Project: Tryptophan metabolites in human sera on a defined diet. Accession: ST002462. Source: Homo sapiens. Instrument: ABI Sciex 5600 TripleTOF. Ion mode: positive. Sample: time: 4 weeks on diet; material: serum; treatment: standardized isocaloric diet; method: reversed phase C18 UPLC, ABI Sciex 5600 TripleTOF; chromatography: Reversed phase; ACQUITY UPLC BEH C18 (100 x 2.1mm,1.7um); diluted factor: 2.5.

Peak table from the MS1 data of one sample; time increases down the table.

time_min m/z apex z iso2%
11.35 428.371 2.2e2 - -
11.35 393.341 2.0e2 - -
11.35 251.190 1.7e2 - -
11.35 201.074 1.6e2 - -
11.35 259.218 1.5e2 - -
11.35 292.134 1.4e2 - -
11.35 496.395 1.4e2 - -
11.35 121.111 1.3e2 - -
11.35 167.087 1.1e2 - -
11.35 459.341 1.1e2 - -
11.35 135.092 1.1e2 - -
11.35 385.223 1.0e2 - -
11.35 169.140 9.2e1 - -
11.35 165.107 9.1e1 - -
11.35 103.964 8.6e1 - -
11.35 179.088 8.3e1 - -
11.35 56.015 6.6e1 - -
11.39 311.274 2.6e2 - -
11.39 448.350 1.8e2 - -
11.39 411.340 5.9e1 - -
11.42 326.269 4.5e2 - -
11.42 416.265 3.5e2 - -
11.42 314.304 1.7e2 - -
11.42 186.169 7.0e1 - -
11.46 241.206 1.6e2 - -
11.50 335.276 6.1e2 - -
11.50 433.325 4.7e2 - -
11.50 477.358 4.4e2 - -
11.50 427.282 4.0e2 - -
11.50 230.271 3.7e2 - -
11.50 387.277 3.4e2 - -
11.50 367.264 3.4e2 - -
11.50 367.344 2.5e2 - -
11.50 226.204 2.5e2 - -
11.50 147.128 1.6e2 - -
11.50 411.277 1.3e2 - -
11.50 195.120 1.2e2 - -
11.50 349.226 1.1e2 - -
11.50 107.094 9.9e1 - -
11.50 268.132 8.6e1 - -
11.50 111.090 7.4e1 - -
11.54 287.216 1.5e2 - -
11.54 74.064 5.2e1 - -
11.58 371.143 2.0e2 - -
11.58 381.320 1.3e2 - -
11.58 291.188 8.4e1 - -
11.62 239.114 8.6e1 - -
11.62 139.088 5.4e1 - -
11.69 175.165 5.1e2 - -
11.69 153.141 3.5e2 - -
11.69 124.098 2.3e2 - -
11.69 67.033 1.4e2 - -
11.73 119.096 7.9e1 - -
11.77 335.219 5.3e2 - -
11.77 331.227 2.5e2 - -
11.77 455.318 1.8e2 - -
11.81 194.135 4.4e2 - -
11.81 329.233 2.9e2 - -
11.81 392.330 2.8e2 - -
11.81 235.193 2.8e2 - -
11.81 475.340 2.4e2 - -
11.81 339.217 2.1e2 - -
11.81 427.273 1.3e2 - -
11.81 489.359 1.0e2 - -
11.85 295.183 2.2e2 - -
11.85 403.278 1.3e2 - -
11.88 333.202 5.2e2 - -
11.88 285.097 4.5e2 - -
11.88 313.178 2.3e2 - -
11.88 195.090 1.7e2 - -
11.88 224.094 1.6e2 - -
11.92 343.250 6.7e2 1 -
11.92 414.348 5.2e2 - -
11.92 253.205 3.2e2 - -
11.92 381.357 2.6e2 - -
11.92 413.263 2.3e2 - -
11.92 419.360 1.4e2 - -
11.92 425.264 1.4e2 - -
11.92 222.209 1.3e2 - -
11.92 451.281 1.2e2 - -
11.92 411.325 9.2e1 - -
11.92 361.179 8.0e1 - -
11.96 463.323 4.8e2 - -
11.96 395.377 1.6e2 - -
11.96 401.301 1.4e2 - -
11.96 453.261 1.4e2 - -
11.96 351.343 1.2e2 - -
11.96 382.264 1.1e2 - -
11.96 187.167 1.0e2 - -
12.00 277.171 6.6e2 - -
12.00 478.350 3.6e2 - -
12.00 317.184 2.7e2 - -
12.00 409.233 2.6e2 - -
12.00 384.273 2.5e2 - -
12.00 444.330 2.0e2 - -
12.00 364.250 1.9e2 - -
12.00 466.349 1.5e2 - -
12.00 395.249 1.5e2 - -
12.00 394.298 1.2e2 - -
12.00 270.308 1.1e2 - -
12.00 309.240 9.8e1 - -
12.00 465.494 8.5e1 - -
12.04 279.268 6.4e2 - -
12.04 281.203 5.6e2 - -
12.04 494.377 2.9e2 - -
12.04 269.253 2.8e2 - -
12.04 450.321 2.3e2 - -
12.04 309.261 1.8e2 - -
12.04 381.231 1.7e2 - -
12.04 344.287 1.3e2 - -
12.04 363.216 1.2e2 - -
12.04 474.862 1.1e2 - -
12.04 327.115 1.1e2 - -
12.04 367.214 9.8e1 - -
12.04 414.316 9.1e1 - -
12.04 307.187 8.0e1 - -
12.08 225.171 4.6e2 - -
12.08 362.269 3.0e2 - -
12.08 369.290 3.0e2 - -
12.08 221.138 1.5e2 - -
12.08 278.202 1.0e2 - -
12.08 239.264 8.8e1 - -
12.11 433.292 4.3e2 - -
12.11 275.216 3.0e2 - -
12.11 331.247 1.4e2 - -
12.11 307.221 1.3e2 - -
12.11 237.170 1.1e2 - -
12.15 257.202 6.7e2 - -
12.15 239.189 5.2e2 - -
12.15 221.176 3.8e2 - -
12.15 325.197 2.7e2 - -
12.15 117.945 2.1e2 - -
12.15 293.206 1.5e2 - -
12.15 199.115 1.3e2 - -
12.19 281.253 6.8e2 - -
12.19 53.847 8.4e1 - -
12.23 359.281 6.6e2 - -
12.23 241.206 6.1e2 - -
12.23 158.976 6.0e2 - -
12.23 499.307 5.8e2 - -
12.23 283.219 5.4e2 - -
12.23 161.146 3.7e2 - -
12.23 140.082 3.7e2 - -
12.23 255.185 3.5e2 - -
12.23 247.156 2.9e2 - -
12.23 267.188 2.9e2 - -
12.23 239.114 2.7e2 - -
12.23 209.106 2.3e2 - -
12.23 169.103 2.2e2 - -
12.23 128.963 2.1e2 - -
12.23 209.172 2.1e2 - -
12.23 346.297 1.5e2 - -
12.23 145.943 1.3e2 - -
12.27 335.163 6.4e2 1 -
12.27 381.326 3.4e2 - -
12.27 276.261 3.4e2 - -
12.27 149.109 2.5e2 - -
12.27 396.317 2.4e2 - -
12.27 396.287 2.1e2 - -
12.31 338.299 5.5e2 - -
12.31 205.107 4.3e2 - -
12.31 61.043 2.8e2 - -
12.31 147.129 2.2e2 - -
12.31 84.003 1.6e2 - -
12.34 323.219 6.0e2 - -
12.34 308.255 5.1e2 - -
12.34 425.360 3.3e2 - -
12.34 375.280 3.2e2 - -
12.34 418.302 2.9e2 - -
12.34 55.011 2.7e2 - -
12.34 130.061 2.1e2 - -
12.38 319.226 4.1e2 - -
12.38 478.383 3.9e2 - -
12.38 415.282 3.9e2 - -
12.38 261.174 3.3e2 - -
12.38 487.348 3.2e2 - -
12.38 251.189 2.8e2 - -
12.38 395.214 2.6e2 - -
12.38 367.343 2.5e2 - -
12.38 278.251 2.2e2 - -
12.38 427.279 2.2e2 - -
12.38 193.178 2.1e2 - -
12.38 139.124 2.0e2 - -
12.38 200.184 2.0e2 - -
12.38 290.241 1.9e2 - -
12.38 269.276 1.8e2 - -
12.38 129.064 1.6e2 - -
12.38 164.159 1.6e2 - -
12.38 157.097 1.5e2 - -
12.38 412.319 1.4e2 - -
12.38 259.230 1.4e2 - -
12.38 234.116 1.3e2 - -
12.42 171.117 5.1e2 - -
12.42 213.169 4.7e2 - -
12.42 353.233 4.6e2 - -
12.42 235.193 3.7e2 - -
12.42 211.154 3.2e2 - -
12.42 383.248 2.7e2 - -
12.42 69.049 2.5e2 - -
12.42 215.148 2.3e2 - -
